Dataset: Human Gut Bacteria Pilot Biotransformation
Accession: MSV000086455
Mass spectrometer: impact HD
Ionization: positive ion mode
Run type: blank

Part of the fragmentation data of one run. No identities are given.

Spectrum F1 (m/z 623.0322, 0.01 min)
393.9602[14]; 413.9680[10]; 415.9639[12]
455.9812[13]; 475.9868[17]; 477.9843[29]
540.0031[79]; 541.0043[10]; 558.0139[31]
623.0325[100]

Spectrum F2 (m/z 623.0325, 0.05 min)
331.9395[8]; 393.9609[13]; 413.9657[10]
415.9652[12]; 455.9821[14]; 475.9862[15]
477.9832[26]; 540.0029[78]; 558.0134[27]
623.0321[100]

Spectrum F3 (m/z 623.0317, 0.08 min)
393.9589[11]; 413.9671[8]; 415.9637[9]
455.9805[11]; 475.9865[17]; 477.9829[25]
540.0021[69]; 541.0051[7]; 558.0148[24]
623.0319[100]

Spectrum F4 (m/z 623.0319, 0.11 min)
331.9400[8]; 393.9616[14]; 413.9686[11]
455.9800[13]; 475.9880[16]; 477.9836[29]
540.0029[82]; 541.0062[9]; 558.0135[27]
623.0324[100]

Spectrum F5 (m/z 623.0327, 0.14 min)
393.9598[11]; 413.9663[8]; 415.9618[12]
455.9814[10]; 475.9878[15]; 477.9827[24]
540.0021[73]; 541.0051[8]; 558.0145[23]
623.0317[100]

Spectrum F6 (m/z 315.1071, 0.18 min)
104.9879[34]; 116.9429[10]; 134.9582[9]
149.0233[100]; 150.0279[7]; 152.9726[10]
176.9579[5]; 194.9710[11]; 212.9844[10]
292.9669[8]

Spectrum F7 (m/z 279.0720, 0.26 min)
92.0004[19]; 107.9991[61]; 122.0292[8]
124.0453[100]; 125.0481[7]; 155.9762[49]
186.0029[10]; 204.0163[63]; 213.0870[19]
279.0725[13]

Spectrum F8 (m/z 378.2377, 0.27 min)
79.0014[75]; 95.0004[97]; 95.0376[93]
98.9966[99]; 107.0034[96]; 107.0400[77]
109.0202[100]; 110.9995[75]; 135.0414[80]
341.2380[84]

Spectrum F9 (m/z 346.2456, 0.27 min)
81.0180[71]; 93.0211[58]; 95.0005[99]
95.0366[100]; 98.9965[69]; 107.0404[57]
109.0195[62]; 123.0388[61]; 133.0612[58]
137.0574[78]

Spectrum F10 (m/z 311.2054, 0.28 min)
81.0175[72]; 93.0210[65]; 95.0010[100]
95.0372[96]; 107.0401[71]; 109.0197[82]
109.0560[70]; 123.0387[79]; 133.0622[72]
137.0568[55]

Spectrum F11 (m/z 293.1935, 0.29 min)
81.0180[64]; 93.0208[77]; 95.0001[67]
95.0370[100]; 98.9965[47]; 107.0394[54]
109.0198[46]; 119.0435[49]; 123.0388[70]
133.0621[68]

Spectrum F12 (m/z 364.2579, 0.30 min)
81.0179[62]; 93.0206[46]; 95.0008[69]
95.0373[100]; 98.9969[61]; 107.0406[56]
109.0199[55]; 121.0585[56]; 123.0380[59]
277.1220[47]

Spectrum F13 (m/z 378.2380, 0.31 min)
81.0179[46]; 95.0005[42]; 95.0378[55]
97.0172[41]; 107.0039[43]; 109.0196[46]
113.0162[44]; 123.0376[45]; 341.2384[41]
347.1701[100]

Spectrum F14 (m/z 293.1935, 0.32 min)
137.0178[21]; 165.0547[27]; 193.0892[34]
207.0704[30]; 221.0889[29]; 235.1046[38]
249.1267[22]; 263.1394[29]; 291.1404[100]
291.1740[87]

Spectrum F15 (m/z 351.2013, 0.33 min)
104.9463[100]; 186.9654[43]; 207.0728[8]
221.0885[9]; 249.1236[11]; 263.1414[23]
277.1235[9]; 291.1374[10]; 349.1850[59]
351.2016[19]

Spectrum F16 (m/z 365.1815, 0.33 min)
149.0198[46]; 249.0879[40]; 277.1219[100]
279.1011[40]; 279.1389[57]; 331.1755[52]
333.1907[73]; 363.1652[39]; 363.2031[51]
365.1821[93]

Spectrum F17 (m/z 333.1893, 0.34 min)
104.9460[25]; 146.9651[3]; 149.0214[7]
166.9762[3]; 186.9656[5]; 249.1254[4]
249.1609[5]; 277.1572[4]; 331.1956[9]
333.1899[100]

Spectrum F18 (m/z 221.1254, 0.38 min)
71.8962[4]; 98.9278[100]; 116.9426[81]
118.9753[6]; 124.9687[5]; 134.9572[58]
136.9900[7]; 148.9852[4]; 152.9718[48]
181.9795[5]

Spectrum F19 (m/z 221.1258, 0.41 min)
98.9278[100]; 102.9205[5]; 116.9422[91]
120.9376[3]; 124.9692[4]; 134.9562[52]
148.9874[4]; 152.9706[32]; 181.9754[3]
194.9882[5]

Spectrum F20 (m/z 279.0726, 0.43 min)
98.9275[100]; 107.9988[38]; 116.9419[84]
124.0455[80]; 134.9576[73]; 152.9705[42]
155.9760[35]; 194.9897[31]; 204.0163[46]
213.0864[17]

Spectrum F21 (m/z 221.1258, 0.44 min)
98.9281[100]; 116.9427[98]; 134.9572[74]
138.9485[5]; 148.9861[10]; 150.9337[5]
152.9709[49]; 163.9637[5]; 194.9888[6]
208.9851[7]

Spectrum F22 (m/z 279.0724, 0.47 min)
98.9279[100]; 116.9429[61]; 124.0449[24]
134.9578[66]; 152.9704[44]; 155.9748[19]
158.9614[11]; 176.9737[14]; 194.9890[18]
204.0165[15]

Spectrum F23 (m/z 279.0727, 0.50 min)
92.0012[10]; 98.9282[100]; 107.9986[18]
116.9426[71]; 124.0445[23]; 134.9570[62]
152.9713[53]; 176.9755[9]; 194.9878[26]
204.0139[19]

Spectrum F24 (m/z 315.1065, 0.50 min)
98.9269[14]; 104.9882[40]; 105.9909[9]
116.9419[17]; 134.9580[13]; 149.0232[100]
152.9699[11]; 226.9426[15]; 251.0958[12]
292.9710[11]

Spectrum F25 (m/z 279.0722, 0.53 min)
98.9278[100]; 107.9990[17]; 116.9430[65]
124.0456[29]; 134.9569[60]; 148.9857[11]
152.9712[43]; 176.9745[12]; 194.9884[22]
204.0151[15]

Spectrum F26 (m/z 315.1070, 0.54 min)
98.9275[12]; 104.9872[38]; 116.9415[13]
134.9577[9]; 149.0230[100]; 150.0260[9]
194.9702[9]; 212.9830[11]; 226.9439[9]
292.9686[11]

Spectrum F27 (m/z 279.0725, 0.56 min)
98.9275[100]; 107.9983[15]; 116.9428[62]
124.0447[31]; 134.9565[75]; 152.9722[40]
155.9770[15]; 176.9752[11]; 194.9855[14]
204.0141[22]

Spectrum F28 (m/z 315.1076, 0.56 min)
98.9279[11]; 104.9879[34]; 116.9421[7]
134.9576[10]; 149.0227[100]; 194.9695[9]
202.9403[7]; 212.9843[6]; 226.9433[8]
292.9700[8]

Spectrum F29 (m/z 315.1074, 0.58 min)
98.9276[13]; 104.9866[35]; 116.9420[10]
134.9577[9]; 149.0227[100]; 152.9713[8]
194.9711[14]; 212.9822[10]; 226.9408[12]
292.9672[9]

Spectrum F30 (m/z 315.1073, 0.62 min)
98.9275[13]; 104.9874[39]; 134.9574[15]
149.0233[100]; 150.0284[7]; 152.9721[9]
194.9714[8]; 212.9869[10]; 226.9442[11]
292.9655[15]
